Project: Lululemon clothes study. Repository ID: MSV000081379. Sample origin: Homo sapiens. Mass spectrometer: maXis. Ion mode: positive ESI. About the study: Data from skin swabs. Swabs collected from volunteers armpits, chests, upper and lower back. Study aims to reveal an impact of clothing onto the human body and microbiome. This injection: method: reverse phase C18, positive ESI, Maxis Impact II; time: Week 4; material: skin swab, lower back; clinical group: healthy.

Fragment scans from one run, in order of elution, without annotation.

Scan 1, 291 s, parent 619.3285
109.0627   33 / 183.1020   34 / 191.0979   35 / 214.0940   40 / 222.0427   32 / 245.0686   33 / 277.1397   39 / 277.1729   37 / 309.1636   32 / 335.2177   47 / 336.2227   32 / 379.2211   43 / 393.1942   48 / 413.2319   35 / 583.3129   33 / 617.3306   39 / 617.3605   100 / 619.3371   79

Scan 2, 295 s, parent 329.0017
98.9844   100 / 113.1048   22 / 123.1162   74 / 123.1543   24 / 138.1318   25 / 149.0676   21 / 174.9914   81 / 175.0237   21 / 176.9893   50 / 190.1380   21 / 201.0435   27 / 201.0972   29 / 227.0587   28 / 240.0530   21 / 250.9980   35 / 253.0001   42 / 281.1385   28 / 311.2183   34

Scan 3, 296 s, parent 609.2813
135.0696   21 / 159.1203   20 / 183.0976   15 / 189.1242   16 / 227.1179   16 / 229.1220   16 / 232.1069   16 / 277.1394   22 / 278.1447   16 / 323.1761   16 / 376.9049   17 / 419.2375   18 / 511.2858   20 / 511.3399   21 / 576.7400   18 / 590.8284   17 / 607.3581   29 / 609.2882   100

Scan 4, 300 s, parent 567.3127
81.0699   40 / 145.0686   50 / 188.0707   39 / 207.1062   49 / 215.1297   41 / 227.1491   37 / 359.1985   41 / 360.2183   44 / 398.2313   44 / 411.1792   44 / 424.2071   41 / 479.2263   42 / 505.8033   39 / 548.2625   41 / 551.2649   41 / 556.7538   51 / 565.2880   89 / 565.3652   100

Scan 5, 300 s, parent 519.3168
106.0720   27 / 123.1126   26 / 125.0981   26 / 175.0925   29 / 195.1355   29 / 234.0805   26 / 249.1131   29 / 269.1355   26 / 271.1748   27 / 285.1232   30 / 293.2133   26 / 335.1499   32 / 341.1226   32 / 345.1990   26 / 404.1748   31 / 510.8635   28 / 517.2380   30 / 517.3154   100

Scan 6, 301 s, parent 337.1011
82.0752   21 / 97.0999   34 / 111.0787   22 / 123.1146   22 / 125.1033   29 / 136.0498   39 / 157.0896   22 / 164.0719   21 / 225.0928   21 / 227.0678   21 / 249.0688   24 / 251.1822   25 / 254.1419   24 / 319.6666   22 / 321.2388   26 / 330.6621   23 / 335.2199   26 / 337.1041   100

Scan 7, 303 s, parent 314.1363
97.1019   28 / 107.0876   14 / 111.0717   14 / 125.0845   15 / 149.0611   22 / 154.0272   14 / 171.0994   24 / 189.1137   18 / 195.0325   15 / 196.0406   17 / 217.0823   15 / 227.1040   20 / 236.1145   16 / 245.0688   45 / 249.0637   35 / 263.0790   44 / 267.0823   14 / 314.1378   100

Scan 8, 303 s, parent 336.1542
97.1019   65 / 135.0859   69 / 136.0515   88 / 137.0465   63 / 150.0615   55 / 172.0751   63 / 195.0103   49 / 209.0466   51 / 227.0611   51 / 236.0650   51 / 245.0652   96 / 282.0880   59 / 306.1090   61 / 314.1389   82 / 315.1432   53 / 319.2326   67 / 334.2098   80 / 336.1542   100

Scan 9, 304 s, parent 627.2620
111.0453   28 / 195.1023   27 / 211.0918   30 / 227.0604   58 / 227.1277   38 / 231.0528   27 / 233.1287   28 / 303.1205   29 / 367.1648   38 / 425.1595   27 / 439.1639   41 / 451.2237   28 / 453.1835   36 / 457.1786   29 / 625.2462   29 / 625.3193   48 / 625.3509   45 / 627.2692   100

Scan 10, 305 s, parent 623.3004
151.0757   6 / 157.0848   5 / 165.1273   5 / 169.0815   5 / 191.1116   5 / 209.0760   7 / 229.1796   5 / 275.2102   5 / 327.1591   5 / 405.2605   6 / 411.1469   6 / 435.1947   15 / 439.1809   6 / 621.3057   7 / 621.3494   6 / 621.3635   7 / 621.3995   9 / 623.3036   100

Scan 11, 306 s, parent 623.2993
109.1230   7 / 118.8588   7 / 211.0952   6 / 261.1118   7 / 290.9228   6 / 297.0518   9 / 309.1689   10 / 337.2312   8 / 435.1913   7 / 436.1935   6 / 437.1978   8 / 443.2677   7 / 479.1869   7 / 585.3074   10 / 620.3589   7 / 621.3634   9 / 621.4077   7 / 623.3038   100

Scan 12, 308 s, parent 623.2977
217.1442   41 / 239.1074   38 / 251.0628   45 / 273.1167   50 / 318.1133   44 / 352.7028   49 / 375.2531   53 / 382.1707   46 / 395.1696   40 / 530.2327   54 / 577.4449   40 / 581.8895   44 / 602.3385   46 / 620.3145   45 / 620.3900   42 / 621.3321   92 / 621.3625   100 / 621.4101   49

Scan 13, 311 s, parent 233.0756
97.1017   10 / 101.0621   4 / 113.0581   13 / 139.0162   13 / 154.9971   8 / 166.0801   16 / 209.0531   8 / 213.9243   8 / 215.1611   8 / 217.1227   10 / 227.1184   5 / 233.0763   100

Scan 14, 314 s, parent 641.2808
107.0793   7 / 157.1047   7 / 209.0485   8 / 223.0613   9 / 227.1273   19 / 245.0693   20 / 245.1340   8 / 263.0848   19 / 283.0885   13 / 334.1661   8 / 429.2133   7 / 453.1804   31 / 454.1848   10 / 471.1944   30 / 623.2818   7 / 638.3567   7 / 639.3539   12 / 641.2842   100

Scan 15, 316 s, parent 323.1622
107.0402   20 / 107.0690   20 / 111.0117   17 / 121.1010   17 / 135.0813   17 / 151.0688   19 / 151.0903   21 / 151.1148   18 / 157.0698   17 / 176.0503   18 / 176.0833   47 / 177.0894   30 / 228.0865   20 / 237.1526   19 / 259.0836   19 / 265.1190   17 / 321.2065   22 / 323.1663   100

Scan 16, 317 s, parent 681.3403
184.0703   40 / 189.0880   32 / 189.1126   30 / 211.0968   34 / 226.1208   29 / 267.1196   30 / 323.1837   56 / 343.1743   38 / 365.1370   43 / 413.1643   30 / 425.2331   29 / 463.2422   32 / 493.2588   31 / 588.9767   35 / 660.8436   32 / 679.3846   76 / 679.4554   80 / 681.3498   100

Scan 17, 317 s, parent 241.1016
101.0664   20 / 116.0016   17 / 119.0521   20 / 131.9725   12 / 144.0557   17 / 161.0632   17 / 165.1299   20 / 184.0882   14 / 223.1718   9 / 241.1044   100

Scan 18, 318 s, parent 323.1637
115.0769   30 / 117.0701   23 / 127.0772   27 / 129.0537   27 / 145.0639   26 / 151.0733   37 / 162.0658   21 / 176.0818   45 / 177.0930   25 / 189.0932   22 / 224.2025   23 / 227.0922   26 / 277.0901   26 / 294.0291   22 / 305.6914   22 / 321.2043   30 / 321.2401   23 / 323.1634   100

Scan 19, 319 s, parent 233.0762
151.1075   20 / 153.0230   15 / 165.1274   20 / 180.1083   25 / 191.1392   23 / 199.0777   18 / 199.1030   17 / 216.1357   17 / 217.0736   13 / 225.1128   21 / 233.0755   100

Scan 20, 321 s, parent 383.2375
151.1074   19 / 163.0685   18 / 173.1346   23 / 190.9504   18 / 201.7955   18 / 217.0763   19 / 235.1510   21 / 241.0478   18 / 283.2732   19 / 329.9456   20 / 341.1309   23 / 364.1457   34 / 365.1902   25 / 367.1985   18 / 370.1697   24 / 377.1372   22 / 381.2258   33 / 383.2397   100

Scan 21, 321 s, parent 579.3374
142.0952   26 / 195.1409   31 / 203.1301   27 / 269.0928   30 / 296.6982   28 / 300.1246   28 / 311.1254   64 / 333.1784   41 / 335.2183   65 / 336.2278   36 / 337.1022   100 / 337.2357   33 / 338.1068   40 / 409.2227   27 / 415.1661   29 / 520.3456   28 / 576.3088   31 / 577.3344   91

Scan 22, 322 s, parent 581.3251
149.0554   22 / 175.1052   28 / 204.0846   30 / 221.1588   22 / 237.1705   22 / 249.0276   25 / 265.1432   54 / 267.1572   84 / 268.1557   62 / 283.1822   23 / 321.1063   24 / 337.1071   100 / 351.1735   29 / 363.2172   31 / 419.2780   23 / 425.7168   23 / 562.3127   23 / 579.3325   46

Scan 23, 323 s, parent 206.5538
105.0324   100 / 105.0568   10 / 106.0363   9 / 108.9584   5 / 160.9909   18 / 161.9892   10 / 165.9930   6 / 179.0002   28 / 195.0467   26 / 197.0108   25 / 198.0165   7 / 202.0102   10 / 204.0622   9

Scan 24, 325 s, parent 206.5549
105.0328   100 / 107.0275   10 / 119.0042   12 / 128.9652   9 / 141.0833   8 / 160.9898   31 / 161.9919   9 / 163.0735   8 / 170.8076   6 / 178.9447   10 / 179.0020   8 / 180.0038   8 / 186.0114   8 / 195.0490   13 / 195.1631   12 / 197.0106   47 / 202.0076   10 / 204.0535   25

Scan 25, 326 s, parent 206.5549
105.0332   100 / 105.1079   3 / 106.0226   9 / 106.0362   14 / 134.9885   8 / 144.0316   7 / 147.9827   10 / 160.9728   9 / 160.9920   10 / 161.0806   7 / 174.9815   6 / 179.0079   18 / 180.0011   6 / 196.0571   6 / 197.0097   14 / 198.0166   4 / 199.9747   7 / 204.0534   3

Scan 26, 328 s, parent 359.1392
149.0504   24 / 154.9330   34 / 172.9394   41 / 190.9523   68 / 201.1481   23 / 203.1045   25 / 208.9787   29 / 219.0966   25 / 227.0528   35 / 239.0637   24 / 266.2126   24 / 286.1258   24 / 295.2215   24 / 309.6871   24 / 323.0844   24 / 341.1320   100 / 342.1288   30 / 359.1401   99

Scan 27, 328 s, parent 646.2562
149.0559   11 / 198.1345   11 / 215.1207   12 / 226.1655   10 / 264.2504   12 / 331.1856   23 / 332.1739   11 / 333.2027   18 / 336.2274   10 / 337.1039   100 / 349.1995   10 / 465.2091   12 / 520.3453   13 / 587.2761   17 / 595.3584   11 / 613.3793   12 / 629.3986   12 / 630.3779   10

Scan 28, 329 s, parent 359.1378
95.0854   28 / 125.0970   30 / 134.1155   34 / 136.9228   25 / 190.9525   36 / 201.1438   25 / 219.0437   26 / 219.1322   33 / 231.0525   30 / 299.0837   29 / 305.0542   32 / 305.1238   33 / 308.8538   27 / 325.6658   31 / 341.1361   100 / 343.1373   27 / 343.2885   35 / 359.1421   62

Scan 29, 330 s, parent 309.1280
107.0832   2 / 142.9375   2 / 147.1263   2 / 167.1059   2 / 175.1237   2 / 209.0533   2 / 209.1167   2 / 209.1483   2 / 213.0399   2 / 229.8428   2 / 236.9926   2 / 248.1108   2 / 263.1183   2 / 275.1798   2 / 291.1887   2 / 293.2032   3 / 306.3663   2 / 309.1301   100

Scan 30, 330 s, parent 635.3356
97.1017   14 / 121.1031   10 / 217.1581   10 / 228.1326   11 / 240.0837   12 / 249.1120   16 / 281.0682   12 / 334.2055   16 / 337.1041   19 / 339.1002   10 / 447.2383   13 / 463.2391   11 / 531.3365   10 / 585.7032   11 / 617.3306   12 / 633.3085   14 / 633.3594   24 / 635.3408   100

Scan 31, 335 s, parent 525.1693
123.0770   12 / 127.0792   14 / 137.0581   12 / 159.0776   13 / 159.1028   11 / 189.1014   11 / 199.1168   14 / 211.0913   15 / 229.0768   11 / 267.1687   17 / 325.2021   13 / 360.2141   12 / 362.2959   12 / 403.1619   12 / 522.2368   14 / 522.2935   18 / 523.2403   13 / 525.1719   100

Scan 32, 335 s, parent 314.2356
100.0797   25 / 105.0753   23 / 111.0766   25 / 113.0583   25 / 123.1146   28 / 141.1259   28 / 149.0584   100 / 195.0546   26 / 201.0774   26 / 245.1431   25 / 247.0833   25 / 248.1205   26 / 249.2385   25 / 257.0806   42 / 279.2298   25 / 281.2455   24 / 299.2488   28 / 314.2395   61

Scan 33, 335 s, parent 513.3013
123.0417   17 / 173.0910   11 / 202.1010   13 / 235.1203   12 / 253.1047   12 / 253.1554   12 / 277.1028   13 / 297.0893   12 / 304.0634   12 / 317.1436   12 / 379.2594   16 / 386.2215   12 / 428.0420   12 / 467.1827   15 / 467.2602   54 / 510.2553   12 / 511.3298   16 / 513.3013   100

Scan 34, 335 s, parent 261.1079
113.0604   45 / 151.1514   12 / 183.0869   21 / 184.1042   22 / 204.1360   16 / 205.0589   15 / 217.0410   18 / 242.2736   9 / 245.1213   13 / 247.0801   14 / 261.1077   100

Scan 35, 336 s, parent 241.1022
93.0727   8 / 111.1167   11 / 147.1146   8 / 153.1265   8 / 164.0798   8 / 165.0890   8 / 167.1089   8 / 181.2005   10 / 205.1249   10 / 206.1587   8 / 211.2161   9 / 214.0358   13 / 219.0498   9 / 222.1912   12 / 224.1637   9 / 225.1935   13 / 229.1314   10 / 241.1051   100

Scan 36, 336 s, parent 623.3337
85.0663   49 / 135.1416   43 / 206.1215   46 / 249.1011   41 / 261.0685   41 / 271.0896   45 / 292.1640   41 / 322.2001   43 / 323.1409   59 / 361.2586   42 / 369.6837   49 / 436.2415   53 / 497.2051   43 / 590.3359   46 / 605.4113   42 / 621.2723   51 / 621.3281   82 / 621.3781   100

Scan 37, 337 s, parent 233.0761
99.0446   84 / 164.1155   65 / 206.0014   100 / 209.0539   39 / 209.9446   90 / 224.1130   68 / 226.0131   68

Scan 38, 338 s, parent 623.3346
98.1053   14 / 160.9494   15 / 177.1299   15 / 217.1849   14 / 221.0377   16 / 243.1673   15 / 266.2127   15 / 355.0622   15 / 367.1451   15 / 377.2411   17 / 386.2374   15 / 437.2185   26 / 471.3200   20 / 477.2835   16 / 494.2648   17 / 621.3219   26 / 621.3651   27 / 623.3367   100

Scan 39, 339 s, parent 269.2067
99.0781   28 / 113.1261   21 / 167.1075   26 / 169.1071   22 / 170.0979   27 / 181.1198   23 / 211.0566   13 / 215.1732   20 / 235.1723   14 / 251.0874   25 / 251.2081   32 / 252.2058   23 / 261.0714   11 / 267.1395   17 / 267.1623   13 / 269.2092   100

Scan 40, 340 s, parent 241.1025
107.0875   18 / 112.9821   16 / 115.0789   14 / 185.0837   16 / 209.1054   22 / 225.1513   17 / 225.1752   16 / 241.1033   100

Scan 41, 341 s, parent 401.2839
107.0526   10 / 136.9301   8 / 143.1132   8 / 172.9724   9 / 205.1191   7 / 217.0912   7 / 228.0685   10 / 287.1613   7 / 288.1712   9 / 289.1017   9 / 299.0529   7 / 307.1449   8 / 325.2457   10 / 384.1623   7 / 391.4803   8 / 395.9891   8 / 399.2547   10 / 401.2891   100

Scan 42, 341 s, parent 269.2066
117.0722   15 / 119.0717   20 / 121.1034   15 / 131.0840   18 / 163.1119   18 / 183.1087   15 / 184.0585   17 / 200.0370   19 / 205.1904   15 / 215.0508   17 / 215.1677   16 / 225.2203   16 / 229.1013   18 / 235.1970   18 / 247.0429   20 / 251.2091   20 / 258.1613   18 / 269.2102   100

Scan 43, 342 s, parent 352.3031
99.0803   29 / 109.0253   29 / 123.1149   26 / 135.0815   26 / 152.0761   27 / 173.1297   30 / 177.1131   45 / 184.0749   29 / 187.1162   31 / 192.8833   31 / 195.1261   30 / 277.1432   31 / 291.2900   26 / 324.1478   27 / 335.2793   100 / 336.2794   42 / 343.1931   31 / 352.2992   27

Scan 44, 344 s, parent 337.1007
89.0588   8 / 99.0423   9 / 99.1216   11 / 101.0602   11 / 133.0795   12 / 151.0949   8 / 177.1270   8 / 183.0867   7 / 195.1244   8 / 206.1495   7 / 217.1611   8 / 224.1004   7 / 238.1559   7 / 274.2952   10 / 311.1428   9 / 328.6946   8 / 335.2732   13 / 337.1053   100

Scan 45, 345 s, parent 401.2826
113.0920   6 / 137.1372   7 / 153.0916   8 / 190.9543   7 / 203.0844   7 / 208.0841   9 / 209.0418   6 / 217.0408   9 / 227.1216   6 / 258.0839   6 / 333.2705   6 / 365.3114   6 / 366.2446   6 / 377.1134   6 / 399.1330   6 / 399.2364   10 / 399.2682   7 / 401.2886   100

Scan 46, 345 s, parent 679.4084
139.0750   57 / 168.1010   62 / 213.0894   55 / 225.0465   63 / 231.1822   55 / 237.1612   62 / 281.1316   65 / 324.0786   75 / 352.9558   57 / 360.2250   58 / 484.3174   57 / 491.2579   58 / 491.3069   63 / 638.3856   57 / 676.4011   78 / 677.3443   100 / 677.3825   100 / 677.4574   97

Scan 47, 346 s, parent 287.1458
107.0872   12 / 109.8770   21 / 113.0587   100 / 113.0898   19 / 114.0597   44 / 114.9996   10 / 116.9749   25 / 156.1098   18 / 185.1320   16 / 235.0892   21 / 238.7584   15 / 275.1465   27

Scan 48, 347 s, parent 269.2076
93.0704   19 / 97.0663   11 / 111.1162   21 / 128.1069   17 / 135.1179   15 / 139.1124   19 / 141.1303   25 / 165.1702   17 / 179.1441   26 / 180.9559   15 / 202.0156   15 / 213.1618   22 / 217.1843   11 / 223.2110   19 / 245.1020   15 / 251.2082   25 / 252.2052   15 / 269.2057   100

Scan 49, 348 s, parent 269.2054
97.1057   24 / 99.8865   19 / 107.0855   22 / 123.1189   23 / 135.0811   26 / 142.1235   17 / 151.1071   20 / 151.1439   36 / 161.0932   18 / 193.1853   33 / 197.1516   20 / 217.1935   20 / 217.2492   25 / 235.2049   47 / 250.1477   16 / 253.1489   21 / 253.2186   18 / 269.2057   100

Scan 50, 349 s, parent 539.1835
151.1124   5 / 173.0876   5 / 208.0818   6 / 208.1421   5 / 267.1572   6 / 309.2041   5 / 323.1158   6 / 373.1147   5 / 401.2136   7 / 430.0557   6 / 521.3506   5 / 526.8671   6 / 533.2907   5 / 536.3272   6 / 537.3040   11 / 537.3427   20 / 537.3916   7 / 539.1904   100

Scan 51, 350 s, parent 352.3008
107.0691   21 / 112.0443   24 / 123.1170   26 / 133.0867   23 / 180.1431   24 / 183.0279   26 / 195.1178   30 / 231.0345   27 / 231.1072   32 / 245.1841   21 / 257.1225   32 / 261.2230   22 / 265.0705   22 / 267.1399   28 / 320.1408   28 / 334.2355   21 / 335.2266   22 / 335.2795   100

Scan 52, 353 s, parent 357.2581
105.0691   13 / 125.0950   10 / 143.1104   12 / 151.0728   10 / 167.1161   11 / 175.0946   11 / 187.0229   11 / 193.1566   11 / 273.1683   13 / 279.1859   11 / 297.6727   16 / 336.6929   11 / 339.2560   16 / 347.2027   12 / 350.2187   13 / 355.1417   17 / 355.6831   15 / 357.2618   100

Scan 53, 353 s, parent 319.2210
138.8616   19 / 185.0188   22 / 193.0352   13 / 211.2131   19 / 223.1092   14 / 225.2143   21 / 227.0560   14 / 235.0900   16 / 268.0942   14 / 270.1033   13 / 278.2181   22 / 279.2222   13 / 298.1683   21 / 300.1696   14 / 301.1711   21 / 317.1864   14 / 317.2538   19 / 319.2233   100

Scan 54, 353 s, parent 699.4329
97.0666   25 / 125.0981   16 / 195.1021   12 / 206.1242   12 / 223.1301   16 / 227.1233   13 / 251.0971   19 / 283.0622   14 / 286.1295   14 / 365.1277   12 / 391.2044   14 / 541.2854   16 / 596.9489   13 / 681.4167   14 / 683.4037   12 / 692.4251   12 / 697.4191   27 / 699.4412   100

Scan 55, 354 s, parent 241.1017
125.1315   73 / 127.0771   100 / 163.0686   57 / 207.2379   78 / 218.0252   32

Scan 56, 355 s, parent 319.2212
89.0536   16 / 106.0740   22 / 217.0412   17 / 220.1357   13 / 224.0830   14 / 250.9394   4 / 280.1747   10 / 293.2166   14 / 295.1705   12 / 297.1857   13 / 299.1886   12 / 300.1628   11 / 301.2157   23 / 316.2508   7 / 317.2255   11 / 319.2232   100

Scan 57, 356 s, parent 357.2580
105.0357   5 / 121.1033   6 / 143.1106   5 / 147.1168   6 / 159.1154   5 / 159.1355   5 / 163.0756   43 / 172.9041   5 / 231.0917   5 / 244.9998   5 / 292.2147   4 / 332.3046   4 / 334.1805   6 / 334.6758   6 / 339.2126   5 / 341.1296   6 / 350.1901   7 / 357.2599   100

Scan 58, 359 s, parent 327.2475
105.0671   6 / 111.0850   9 / 115.0746   6 / 179.1445   6 / 207.0944   11 / 208.9988   8 / 227.1368   7 / 241.1157   7 / 249.1064   8 / 249.1473   9 / 273.0435   9 / 281.2054   8 / 291.1908   7 / 293.2436   7 / 316.1371   7 / 325.1051   8 / 325.2381   22 / 327.2501   100

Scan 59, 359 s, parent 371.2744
90.0996   11 / 137.1070   11 / 179.0992   11 / 239.2299   10 / 248.0891   13 / 249.0593   11 / 279.2285   13 / 300.1589   10 / 301.1534   11 / 303.6781   15 / 323.1797   10 / 349.1763   13 / 351.1589   11 / 351.6666   11 / 353.1844   11 / 353.2530   18 / 355.1671   12 / 371.2753   100

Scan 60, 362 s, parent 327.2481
131.0840   11 / 151.0365   11 / 207.0402   9 / 211.0222   9 / 211.0945   12 / 219.0203   9 / 225.1964   16 / 241.1562   9 / 241.8371   9 / 254.8856   14 / 281.2492   9 / 295.0850   10 / 297.2029   9 / 298.2029   15 / 307.2740   12 / 308.2627   16 / 310.3221   11 / 327.2518   100
